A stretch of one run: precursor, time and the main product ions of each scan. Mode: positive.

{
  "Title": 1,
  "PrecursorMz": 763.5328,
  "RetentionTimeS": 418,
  "data": [[337.1017,6],[393.2603,100],[394.2664,24],[451.2685,20],[452.2763,5]]
}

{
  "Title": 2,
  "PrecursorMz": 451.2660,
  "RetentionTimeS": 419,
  "data": [[97.0638,11],[121.1021,5],[133.0840,21],[147.1145,7],[162.1091,9],[182.9656,5],[197.0221,10],[197.0797,9],[203.1276,12],[203.1796,8],[213.1297,7],[229.1516,7],[233.1545,6],[235.1275,8],[239.1238,5],[239.1466,7],[241.1606,8],[260.1675,6],[285.0926,7],[293.2400,6],[297.2122,9],[340.2648,7],[352.2224,8],[356.1660,8],[358.2113,5],[364.2443,10],[373.3064,6],[386.3457,7],[389.3441,8],[413.3101,15],[433.3179,6],[435.2735,6],[435.3659,24],[449.2402,11],[449.3206,15],[451.2616,100]]
}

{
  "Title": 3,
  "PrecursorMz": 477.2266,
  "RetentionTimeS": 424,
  "data": [[81.0705,7],[109.1005,7],[116.9566,7],[173.0641,7],[179.1402,7],[181.0504,7],[181.1212,7],[193.1225,10],[210.1172,8],[231.9494,7],[232.1272,9],[233.2330,9],[243.2123,6],[251.0448,19],[261.1260,7],[273.1025,7],[305.1579,7],[307.1211,12],[319.1385,7],[361.2521,8],[376.9928,8],[382.2645,7],[409.3424,7],[419.2293,8],[428.3897,8],[443.3097,10],[457.3236,10],[457.3741,12],[459.2851,7],[459.3540,7],[461.3565,7],[474.3105,8],[475.2010,8],[475.2968,20],[475.3216,19],[477.2244,100]]
}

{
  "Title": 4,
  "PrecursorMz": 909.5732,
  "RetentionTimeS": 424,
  "data": [[77.0397,3],[87.0451,13],[101.0969,4],[137.1337,4],[178.1711,4],[203.1203,3],[241.1891,4],[291.9392,5],[331.1913,4],[337.1041,4],[364.1728,4],[368.1392,3],[425.2417,4],[429.2750,5],[434.2995,4],[453.3470,4],[497.2981,3],[507.2757,4],[569.3744,4],[580.9746,3],[595.3644,5],[682.9548,4],[690.9694,4],[729.3708,3],[759.5195,5],[775.5656,5],[805.5031,4],[863.5739,10],[864.5723,8],[899.1440,5],[905.5212,4],[905.6186,11],[906.6425,5],[907.4897,6],[907.5844,8],[909.5750,100]]
}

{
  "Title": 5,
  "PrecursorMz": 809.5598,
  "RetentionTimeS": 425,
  "data": [[97.1013,3],[113.1401,4],[163.0804,2],[177.1119,3],[182.1155,2],[242.2778,3],[266.8907,2],[283.0239,3],[294.2419,3],[337.1056,10],[338.1097,4],[397.2312,3],[408.2978,3],[415.3214,3],[423.1584,3],[438.3121,4],[456.1334,3],[473.2652,3],[479.3498,3],[481.2869,3],[493.3602,3],[495.3559,8],[513.3209,2],[594.8735,4],[762.9265,2],[775.2545,2],[777.1868,2],[791.5186,3],[794.3809,3],[805.3928,3],[805.5332,3],[805.6064,5],[806.6005,5],[807.4774,2],[807.5650,2],[809.5598,100]]
}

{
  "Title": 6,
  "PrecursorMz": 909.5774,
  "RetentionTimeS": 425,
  "data": [[89.0606,6],[95.0479,4],[95.0873,5],[133.0831,4],[172.1216,4],[207.1327,4],[226.1115,5],[251.0482,4],[293.0768,4],[340.9582,4],[344.8289,4],[405.2948,4],[421.3308,5],[432.1679,5],[437.2693,4],[437.3611,5],[483.3591,4],[485.2373,6],[490.2569,5],[573.3589,4],[636.4363,5],[683.7106,5],[686.9399,4],[715.7359,4],[818.4927,5],[818.5845,7],[823.1625,4],[844.5684,4],[863.5659,5],[904.6309,4],[905.5834,10],[906.5815,5],[907.4843,5],[907.5389,8],[907.6295,6],[909.5744,100]]
}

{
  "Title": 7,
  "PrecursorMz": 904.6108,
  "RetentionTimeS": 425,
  "data": [[87.0461,96],[130.0768,35],[157.0639,44],[173.0961,44],[178.9923,48],[199.1542,56],[203.1273,76],[271.1693,37],[313.1983,44],[315.1875,37],[337.1071,37],[346.9815,46],[356.2112,37],[358.1854,41],[365.1333,54],[381.0758,61],[410.9984,39],[413.2091,83],[432.2792,43],[451.3341,52],[463.3094,37],[481.2942,37],[499.3533,39],[515.3148,37],[519.2641,50],[532.3203,37],[536.8077,48],[559.8294,37],[575.3350,52],[582.8721,41],[633.3862,43],[652.0757,44],[664.4179,46],[665.4462,37],[863.5783,100],[902.5771,72]]
}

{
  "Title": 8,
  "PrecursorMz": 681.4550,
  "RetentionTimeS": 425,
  "data": [[337.1054,40],[338.1062,7],[365.1349,100],[366.1371,29],[553.3127,4],[677.4722,4],[678.4733,7],[679.4211,9],[681.4506,32]]
}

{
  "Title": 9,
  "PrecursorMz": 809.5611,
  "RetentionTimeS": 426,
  "data": [[87.0416,4],[113.1359,5],[122.9376,4],[164.9289,3],[178.0966,3],[180.9349,3],[181.0858,4],[185.0104,4],[193.1203,4],[197.0210,3],[204.9225,4],[206.0022,4],[221.1430,4],[252.9017,3],[265.1394,4],[286.1850,4],[337.1071,6],[409.1340,4],[420.1426,3],[430.0073,3],[449.3055,4],[465.3333,4],[475.3177,4],[479.3417,5],[484.3560,7],[491.3153,3],[496.3528,5],[507.2977,3],[581.3316,3],[596.9125,3],[615.2327,3],[745.4163,3],[805.6149,8],[806.6020,9],[807.5084,3],[809.5565,100]]
}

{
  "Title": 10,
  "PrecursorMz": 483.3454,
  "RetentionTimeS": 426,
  "data": [[81.0339,4],[97.0946,7],[99.1152,4],[125.0981,4],[125.1364,4],[129.0186,4],[144.1021,4],[150.1370,3],[167.1052,4],[173.0805,5],[175.0787,3],[177.1079,3],[195.0923,6],[201.0896,6],[213.1733,4],[227.1309,5],[233.1318,4],[233.1665,5],[240.1517,4],[274.1474,5],[299.0632,4],[309.2979,6],[315.1667,10],[351.1978,5],[381.2402,4],[397.3249,4],[407.2666,4],[416.7236,3],[418.3022,4],[421.1606,4],[424.1909,4],[441.2961,4],[445.3484,4],[467.3490,5],[481.1752,5],[483.3410,100]]
}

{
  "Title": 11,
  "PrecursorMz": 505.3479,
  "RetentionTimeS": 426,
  "data": [[82.0770,8],[101.0580,11],[124.0769,8],[124.1122,6],[136.0540,6],[147.1143,8],[163.1515,6],[172.9623,10],[173.0839,6],[179.0321,9],[209.0870,6],[223.0626,8],[247.1087,6],[251.1642,6],[270.0989,11],[290.0985,6],[318.0749,7],[337.1603,9],[364.2350,7],[377.1475,6],[386.8304,8],[414.0955,5],[427.3205,5],[460.3188,11],[465.3381,8],[466.3791,8],[466.8192,10],[471.2299,7],[488.3612,6],[489.3640,7],[499.2831,7],[502.3042,20],[502.3701,20],[503.3036,13],[503.3602,16],[505.3478,100]]
}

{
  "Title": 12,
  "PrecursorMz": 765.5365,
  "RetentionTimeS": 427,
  "data": [[91.0791,3],[145.0973,3],[181.1250,2],[227.1469,3],[252.8272,2],[265.1274,2],[269.0719,3],[279.2221,5],[293.1384,3],[310.2641,3],[337.1061,4],[337.2579,4],[340.1088,3],[365.1425,2],[368.0998,3],[392.8512,3],[393.2185,3],[394.2685,3],[407.2487,3],[417.2764,2],[449.3025,44],[450.3082,11],[451.3155,4],[481.2796,2],[528.3822,3],[570.3194,4],[600.4934,2],[669.0745,3],[673.9716,4],[708.5333,3],[713.5060,3],[726.1050,4],[761.7380,2],[762.5756,3],[762.8693,2],[765.5338,100]]
}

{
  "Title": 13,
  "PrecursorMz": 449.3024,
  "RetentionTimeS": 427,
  "data": [[81.0718,7],[89.0592,6],[131.0504,5],[133.1007,5],[134.0988,6],[135.0800,4],[149.0595,4],[149.0962,6],[163.1421,5],[182.0444,6],[190.1016,6],[203.1305,6],[207.1384,6],[217.1035,8],[217.1644,6],[233.1465,4],[239.1741,6],[262.1893,5],[275.2011,6],[313.2312,5],[377.3227,5],[387.3224,10],[388.3353,6],[397.3172,8],[411.3713,10],[412.3663,8],[413.3555,6],[414.3503,6],[423.0844,5],[429.3324,6],[429.8219,5],[431.3546,10],[433.3384,6],[447.2899,9],[447.3195,9],[449.3001,100]]
}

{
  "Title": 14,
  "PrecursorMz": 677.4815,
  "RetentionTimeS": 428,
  "data": [[242.2828,2],[337.1029,17],[338.1077,4],[347.4315,2],[365.1351,34],[366.1374,6],[371.2040,1],[675.4524,2],[675.5195,2],[677.4808,100]]
}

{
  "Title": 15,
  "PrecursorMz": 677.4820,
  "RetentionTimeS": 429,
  "data": [[81.0687,2],[101.0704,3],[156.0980,2],[161.0715,2],[242.2839,2],[243.7811,2],[245.1365,2],[284.0728,2],[284.2485,2],[289.1859,2],[295.1181,2],[322.2550,2],[337.1056,25],[365.1357,38],[366.1349,9],[379.2094,2],[475.3842,3],[492.3415,2],[497.3223,2],[561.3602,2],[665.9135,2],[667.4396,2],[675.4529,6],[677.4805,100]]
}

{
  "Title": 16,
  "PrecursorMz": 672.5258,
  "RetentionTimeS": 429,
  "data": [[89.0601,47],[95.0821,16],[101.0618,13],[107.0830,14],[155.0892,13],[156.1834,16],[163.0787,13],[201.1577,13],[205.1104,16],[221.1408,17],[233.1918,16],[248.9803,15],[266.1722,14],[277.2132,13],[285.2777,19],[287.2407,15],[337.1142,20],[365.1316,34],[389.2259,13],[411.2447,12],[417.3387,17],[441.3669,12],[468.9602,13],[478.3517,14],[558.4139,14],[572.2695,12],[602.9960,13],[613.3829,12],[624.7835,15],[657.4498,12],[657.4984,13],[669.4501,19],[669.4891,14],[669.5273,12],[669.9892,15],[672.5258,100]]
}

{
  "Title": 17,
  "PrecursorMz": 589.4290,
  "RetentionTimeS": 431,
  "data": [[109.1030,1],[122.0328,1],[133.0848,1],[136.0380,1],[142.9489,1],[149.1352,1],[160.1268,1],[205.0763,1],[226.9500,1],[227.1270,1],[233.0824,1],[248.0864,1],[249.2177,1],[256.2327,1],[267.0787,1],[291.1627,1],[307.2015,1],[307.2729,1],[310.3145,1],[333.2831,1],[376.3177,1],[391.2307,1],[407.1978,1],[411.3592,14],[412.3636,4],[429.3718,1],[444.3376,1],[471.2741,1],[494.3214,1],[553.3732,1],[569.4514,1],[583.4200,1],[586.4261,1],[586.4801,2],[587.4965,1],[589.4284,100]]
}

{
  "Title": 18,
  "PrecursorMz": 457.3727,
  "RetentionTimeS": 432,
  "data": [[131.0896,6],[131.8552,7],[135.0816,8],[144.0951,8],[145.1047,8],[147.1206,10],[161.0953,17],[181.0926,7],[186.1312,7],[187.1471,14],[191.1778,9],[193.1708,7],[199.1516,7],[200.1201,7],[203.1814,9],[215.1415,10],[216.1458,7],[229.1190,7],[233.2286,7],[259.2063,6],[271.1473,9],[271.2384,7],[295.2169,7],[313.2532,10],[361.2122,6],[369.2874,8],[405.4119,7],[419.3474,6],[421.3463,77],[421.4057,6],[422.3553,12],[437.3501,12],[438.3694,6],[439.3582,100],[440.3657,20],[455.3527,77]]
}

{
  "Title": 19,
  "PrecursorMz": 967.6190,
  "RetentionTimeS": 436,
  "data": [[87.0452,5],[175.1296,4],[186.9176,4],[189.1044,5],[203.1289,4],[233.1188,4],[239.0882,4],[265.7627,8],[266.8748,3],[309.2274,4],[337.1046,3],[339.2926,3],[399.2405,5],[412.2684,5],[420.7967,4],[491.3039,4],[502.3705,4],[515.3424,7],[535.4189,6],[581.4193,3],[615.4413,4],[632.2809,6],[714.4861,4],[759.4169,4],[821.4252,5],[909.3444,5],[921.6177,9],[922.6299,8],[924.6600,6],[935.6006,4],[963.5472,5],[963.6801,9],[964.6526,7],[965.6158,4],[965.6781,7],[967.6171,100]]
}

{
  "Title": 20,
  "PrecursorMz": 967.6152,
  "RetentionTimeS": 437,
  "data": [[87.0452,4],[131.0838,4],[145.1001,3],[179.1111,4],[198.0837,3],[203.1264,5],[204.0948,3],[227.1221,3],[259.1675,3],[284.1663,4],[337.1041,15],[340.1961,4],[368.1341,4],[385.2113,4],[387.0942,4],[389.1440,4],[505.4004,4],[515.3727,4],[548.2594,4],[569.1938,6],[585.2762,6],[623.4007,4],[629.3311,4],[729.3418,4],[749.1882,4],[750.4173,4],[863.5636,7],[902.7258,6],[921.6158,10],[921.7170,4],[931.5597,4],[963.6655,15],[964.6714,9],[965.4796,5],[965.6676,7],[967.6141,100]]
}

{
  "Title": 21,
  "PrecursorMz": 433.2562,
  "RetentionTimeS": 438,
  "data": [[89.0578,5],[95.0761,4],[99.1218,7],[140.9599,4],[147.1011,6],[149.0260,4],[149.1240,5],[154.9758,4],[165.1598,4],[172.0851,7],[175.1045,4],[177.0500,4],[179.0069,4],[180.1390,6],[203.0181,6],[208.9459,5],[209.1198,4],[233.2245,4],[239.1790,8],[249.8270,4],[261.1848,6],[292.2330,4],[310.7955,5],[319.1916,8],[337.1665,7],[339.1310,7],[350.9020,4],[390.3403,4],[395.3719,4],[397.0552,6],[397.2947,5],[410.2806,4],[417.3378,4],[418.3426,5],[431.3075,4],[433.2530,100]]
}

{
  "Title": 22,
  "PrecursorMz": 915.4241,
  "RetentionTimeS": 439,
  "data": [[247.9295,5],[258.9606,4],[259.0348,4],[315.0940,7],[337.1076,5],[527.2382,6],[545.9656,4],[565.9615,10],[601.2440,4],[601.3105,100],[602.3196,32],[603.3160,4],[677.9734,6],[789.9864,6]]
}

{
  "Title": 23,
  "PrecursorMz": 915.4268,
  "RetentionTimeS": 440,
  "data": [[499.2503,4],[601.3135,100],[602.3142,24],[603.3207,8],[677.9750,4],[789.9882,5]]
}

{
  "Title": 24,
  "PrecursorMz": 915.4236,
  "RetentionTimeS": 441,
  "data": [[179.0696,5],[247.9312,5],[259.0311,4],[315.1016,9],[321.9302,6],[453.9487,7],[471.1753,5],[499.2461,5],[527.2321,9],[545.2523,9],[601.2207,6],[601.3115,100],[602.3171,45],[603.3098,8],[677.9698,10],[789.9824,11]]
}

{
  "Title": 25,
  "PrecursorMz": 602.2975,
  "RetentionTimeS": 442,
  "data": [[81.0270,15],[153.0041,12],[153.0606,12],[157.0913,11],[159.0738,11],[160.9560,14],[179.0655,54],[193.8881,14],[201.1569,15],[213.0323,13],[233.0800,24],[244.1745,14],[254.1421,11],[259.0384,51],[315.0955,100],[316.0998,13],[337.1022,20],[365.1368,23],[370.1250,12],[371.1227,19],[387.1168,19],[397.1592,12],[415.1130,12],[443.1591,14],[443.1917,14],[445.2130,20],[471.1537,13],[472.1849,21],[489.1747,12],[499.2395,26],[527.2384,34],[545.2408,34],[546.2513,24],[599.4109,12],[599.4371,16],[600.4289,25]]
}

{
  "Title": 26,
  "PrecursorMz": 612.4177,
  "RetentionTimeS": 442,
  "data": [[117.0905,17],[140.0515,8],[164.9325,6],[173.1141,8],[175.1240,7],[183.2079,5],[186.1218,10],[218.2127,10],[241.0586,6],[253.1907,7],[293.2163,13],[295.2217,10],[296.2004,7],[299.2567,5],[315.1519,8],[318.1722,6],[327.2252,5],[337.0999,11],[355.2025,5],[394.8220,5],[413.3687,5],[429.3002,6],[505.3517,6],[515.3571,7],[546.3718,8],[549.2836,6],[553.2845,6],[570.0977,7],[574.7985,10],[592.4659,6],[609.1577,7],[609.4604,8],[609.9188,14],[610.4689,12],[610.8163,7],[612.4086,100]]
}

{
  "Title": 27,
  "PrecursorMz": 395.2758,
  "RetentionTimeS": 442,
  "data": [[83.0863,5],[85.0154,6],[119.0909,4],[123.1242,5],[124.0850,4],[125.1332,4],[147.1191,5],[163.1553,7],[164.9335,3],[189.0435,4],[193.1200,3],[197.0974,4],[223.1318,4],[275.1493,3],[290.9255,5],[337.1127,3],[349.2389,3],[351.2929,4],[375.2786,3],[393.2146,7],[393.2416,6],[393.3570,5],[395.2766,100]]
}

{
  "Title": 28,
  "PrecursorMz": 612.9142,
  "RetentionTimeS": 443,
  "data": [[81.0305,9],[97.0633,7],[101.0688,9],[117.0910,35],[121.1031,8],[157.0960,7],[157.1282,7],[166.9098,7],[176.1349,7],[183.1712,8],[186.1224,7],[203.1323,8],[207.1023,8],[208.1328,7],[231.1357,7],[233.1293,10],[237.1421,8],[273.1039,11],[323.1856,7],[331.2165,6],[338.1204,9],[354.3033,6],[391.3581,10],[395.2114,8],[407.3606,7],[441.3456,12],[446.2885,7],[487.2281,9],[523.3224,9],[541.4265,8],[549.3865,7],[553.3609,10],[595.4117,9],[601.4158,11],[611.3862,8],[612.9189,100]]
}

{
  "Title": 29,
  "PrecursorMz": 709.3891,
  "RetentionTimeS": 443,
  "data": [[85.1019,10],[102.0727,7],[105.0709,8],[157.1210,10],[173.1008,9],[183.0238,10],[197.1210,7],[205.1096,7],[207.1103,8],[209.1559,11],[215.1237,9],[221.1209,6],[262.9051,6],[289.2542,7],[337.0508,8],[337.1082,88],[338.1104,17],[338.8175,7],[365.1380,100],[366.1459,24],[371.2226,7],[395.2724,10],[396.0694,8],[397.1557,7],[413.2451,7],[469.2357,7],[500.9899,7],[561.2358,7],[579.3265,7],[615.4005,8],[643.4434,7],[649.2679,8],[690.4448,8],[705.6031,8],[706.4381,10],[707.4706,13]]
}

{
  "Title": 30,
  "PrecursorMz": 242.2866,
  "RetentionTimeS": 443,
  "data": [[81.0706,2],[105.0326,2],[142.9488,3],[175.0363,2],[197.1216,1],[235.0074,2],[242.2837,100]]
}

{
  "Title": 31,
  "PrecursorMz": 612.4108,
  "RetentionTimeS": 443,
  "data": [[84.0839,5],[95.0835,5],[117.0914,15],[118.0887,6],[133.0873,5],[139.1113,5],[157.0902,6],[161.1337,8],[170.0555,5],[175.1285,4],[177.1135,5],[215.1264,5],[242.2820,4],[283.2659,5],[291.2132,6],[299.1451,4],[317.1787,10],[360.2629,5],[387.3091,5],[436.4012,5],[447.3018,5],[534.1673,5],[576.5032,6],[603.4062,4],[609.3516,4],[609.4241,5],[609.4951,5],[609.9319,8],[610.3560,5],[610.3881,4],[610.4487,11],[612.4172,100]]
}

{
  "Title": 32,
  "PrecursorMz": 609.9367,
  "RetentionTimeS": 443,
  "data": [[117.0906,100],[133.0901,44],[135.1034,35],[142.8808,33],[142.9397,64],[151.1143,31],[157.1038,42],[159.1301,32],[171.1200,30],[186.1233,37],[215.1254,42],[231.2144,30],[243.2023,35],[244.0970,31],[260.2473,28],[306.0896,31],[311.3050,43],[312.2332,60],[313.1999,28],[345.6974,35],[371.2455,36],[378.2014,28],[437.3261,31],[443.3083,43],[509.2200,28],[509.3542,37],[590.9360,38],[601.4214,38],[605.0551,33],[606.4299,28],[606.6593,31],[606.8781,38],[607.3850,49],[607.4215,85],[608.3762,30],[609.9324,54]]
}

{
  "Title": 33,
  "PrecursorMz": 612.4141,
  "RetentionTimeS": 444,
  "data": [[100.0838,3],[117.0895,7],[125.0582,3],[180.9911,3],[186.1223,6],[215.1463,4],[217.0568,4],[233.1522,3],[273.1909,7],[282.6862,3],[303.2044,3],[329.1234,3],[331.2117,3],[390.2613,5],[411.3552,4],[418.2833,3],[423.3140,3],[446.3303,3],[447.3139,3],[469.3609,3],[486.3099,3],[487.3194,3],[575.3604,3],[601.4252,4],[601.9207,4],[608.0958,3],[608.9331,5],[609.4164,7],[610.3623,3],[610.4114,3],[610.4458,4],[612.4152,100]]
}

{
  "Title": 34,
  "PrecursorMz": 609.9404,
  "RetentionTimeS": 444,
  "data": [[76.0760,42],[81.0310,51],[109.0528,58],[117.0724,51],[117.0907,87],[119.1500,42],[124.0830,53],[157.1178,49],[163.0749,56],[165.0885,44],[175.1346,95],[186.1272,58],[221.1573,62],[271.1462,55],[273.1785,44],[274.1938,42],[298.3435,55],[302.7171,60],[310.9650,47],[331.2079,93],[335.2187,42],[391.2349,64],[407.3250,49],[411.1671,64],[545.4019,42],[564.3430,53],[589.4284,45],[592.2983,53],[599.8762,49],[601.4443,100],[606.8724,65],[607.4638,58],[608.4231,87],[609.9489,95]]
}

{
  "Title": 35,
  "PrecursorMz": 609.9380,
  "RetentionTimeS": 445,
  "data": [[95.0899,40],[117.0918,85],[123.0771,58],[135.0803,32],[159.1161,29],[175.8184,31],[185.1203,29],[186.1221,38],[186.9104,32],[189.1110,35],[215.1302,86],[245.1743,29],[283.2676,33],[302.2164,29],[321.2370,41],[329.1986,32],[365.1476,41],[447.2994,47],[449.3686,29],[467.2858,36],[542.9210,29],[584.7774,29],[606.3420,33],[607.4100,100],[608.3954,29],[608.4313,31]]
}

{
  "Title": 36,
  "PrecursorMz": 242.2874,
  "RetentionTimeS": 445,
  "data": [[85.1008,3],[142.9534,4],[177.0188,2],[183.9738,2],[186.1849,3],[233.9053,2],[242.2853,100]]
}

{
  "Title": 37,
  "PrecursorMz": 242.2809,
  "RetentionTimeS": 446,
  "data": [[85.1023,100],[86.1089,50],[96.0883,33],[111.1142,23],[119.0884,30],[125.0984,26],[142.9270,26],[142.9456,51],[149.1296,44],[207.1243,28]]
}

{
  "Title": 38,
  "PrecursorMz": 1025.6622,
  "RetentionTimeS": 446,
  "data": [[87.0427,7],[117.0869,4],[133.1066,3],[171.0982,3],[203.1288,5],[223.0363,4],[224.1420,3],[235.1884,3],[270.8898,4],[299.0188,3],[318.8358,3],[388.2267,4],[415.1891,4],[439.0553,3],[441.3620,3],[446.3026,3],[473.2065,3],[485.3561,3],[519.8039,3],[525.7911,3],[528.2517,4],[546.7833,3],[570.3765,3],[573.3123,3],[624.5291,3],[689.4343,3],[708.3617,4],[788.5374,3],[929.5040,3],[945.3004,3],[979.6616,3],[988.5887,4],[1021.7238,4],[1022.3264,3],[1022.7017,9],[1025.6617,100]]
}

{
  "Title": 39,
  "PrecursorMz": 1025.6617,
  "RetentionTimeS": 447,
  "data": [[87.0441,12],[124.1170,3],[157.1288,2],[191.1324,3],[199.1128,3],[246.0927,3],[265.2100,3],[294.1562,2],[296.8387,2],[301.1811,4],[331.1770,2],[369.0107,3],[385.8317,3],[461.0464,2],[468.9307,3],[471.1402,3],[499.0536,3],[549.3369,3],[568.8367,2],[701.3644,2],[735.4998,2],[827.5014,2],[864.5882,2],[865.0633,3],[921.3892,2],[921.6202,6],[933.6607,2],[935.6412,2],[938.6397,2],[978.9243,2],[979.6373,3],[979.6915,5],[1021.6949,5],[1022.6744,5],[1022.7440,3],[1025.6565,100]]
}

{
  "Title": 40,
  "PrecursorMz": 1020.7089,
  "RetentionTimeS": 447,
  "data": [[87.0432,81],[99.0786,39],[101.1008,32],[157.0075,51],[196.1430,41],[198.0858,30],[227.1228,35],[233.1728,27],[244.8868,31],[264.8619,28],[266.8820,27],[306.8743,45],[316.8384,34],[337.1150,100],[351.2206,30],[355.2686,28],[366.8047,50],[370.2444,30],[372.9398,32],[377.2352,36],[400.8620,41],[410.0655,57],[431.3415,39],[461.4216,30],[464.3266,34],[495.3231,35],[502.3430,32],[510.9586,27],[617.3008,32],[623.3316,28],[628.8078,30],[690.4191,27],[955.4341,34],[979.6686,30],[1017.5718,30],[1017.7192,30]]
}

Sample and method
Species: Homo sapiens
Mass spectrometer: maXis
Preparation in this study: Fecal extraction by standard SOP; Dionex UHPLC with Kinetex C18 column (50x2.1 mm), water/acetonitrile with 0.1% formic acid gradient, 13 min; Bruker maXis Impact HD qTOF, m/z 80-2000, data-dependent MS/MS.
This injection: material: feces
Project: Danone fermentation study
Keywords: fecal, fermentation, fermented foods
MassIVE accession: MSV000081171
